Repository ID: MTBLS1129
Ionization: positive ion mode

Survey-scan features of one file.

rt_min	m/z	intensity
7.05	500.798	6.7e3
7.05	514.332	2.7e4
7.05	184.073	1.7e4
7.05	533.307	8.2e3
7.05	291.646	7.5e3
7.05	794.994	6.7e3
7.06	627.469	4.0e4
7.06	526.177	3.4e4
7.06	294.187	1.4e4
7.06	528.918	1.2e4
7.06	839.521	5.6e3
7.06	552.331	1.7e4
7.06	805.025	1.6e4
7.06	535.359	1.4e4
7.06	808.024	9.7e3
7.06	311.162	9.2e3
7.06	375.212	5.7e3
7.06	370.367	5.5e3
7.07	546.776	3.1e4
7.07	290.664	2.9e4
7.07	530.376	1.4e4
7.07	554.332	1.2e4
7.07	592.345	1.0e4
7.07	303.193	8.2e3
7.07	512.414	7.9e3
7.07	552.829	7.3e3
7.07	546.894	6.6e3
7.07	315.649	5.5e3
7.07	646.278	1.8e4
7.07	323.639	1.4e4
7.07	600.401	1.2e4
7.07	630.303	5.6e3
7.08	631.329	2.6e4
7.08	625.313	1.5e4
7.08	614.339	7.9e3
7.08	332.630	6.8e3
7.08	467.299	2.5e4
7.09	468.391	8.6e3
7.09	355.283	5.6e3
7.11	429.319	7.0e3
7.11	125.986	5.0e4
7.11	214.917	8.3e3
7.13	530.321	4.3e4
7.13	490.330	1.6e4
7.13	367.319	1.5e4
7.13	84.960	1.1e4
7.13	503.245	1.0e4
7.13	508.568	1.0e4
7.13	339.288	9.3e3
7.13	475.281	8.8e3
7.13	273.646	1.7e4
7.14	425.266	2.3e4
7.14	403.283	1.2e4
7.14	237.222	1.0e4
7.15	311.256	1.4e4
7.15	413.221	1.0e4
7.15	184.111	1.0e4
7.15	329.267	9.6e3
7.15	294.673	4.4e4
7.15	550.623	2.7e4
7.15	634.337	9.5e3
7.15	344.259	6.6e3
7.15	588.341	6.1e3
7.16	488.357	2.2e4
7.17	225.911	8.0e3
7.17	450.302	6.4e3
7.17	142.978	1.0e4
7.17	706.527	6.2e3
7.17	217.104	6.1e3
7.18	400.273	6.3e3
7.18	412.777	5.3e3
7.20	341.178	3.8e4
7.20	359.151	1.2e4
7.20	325.199	6.5e3
7.21	867.541	2.0e4
7.21	285.221	1.5e4
7.21	798.540	1.0e4
7.21	832.580	9.4e3
7.21	893.557	6.2e3
7.21	567.270	7.8e3
7.21	632.431	5.7e3
7.22	300.289	2.4e4
7.22	502.260	1.2e4
7.22	388.392	7.2e3
7.22	513.263	5.5e3
7.22	259.170	5.5e3
7.22	445.269	5.0e4
7.22	484.251	1.8e4
7.22	253.652	1.5e4
7.22	265.166	1.2e4
7.22	534.302	1.1e4
7.22	478.325	1.0e4
7.22	261.643	9.2e3
7.22	751.395	8.0e3
7.22	716.591	7.4e3
7.22	463.259	6.8e3
7.22	504.778	6.1e3
7.22	991.581	5.4e3
7.23	969.595	3.8e4
7.23	488.538	3.8e4
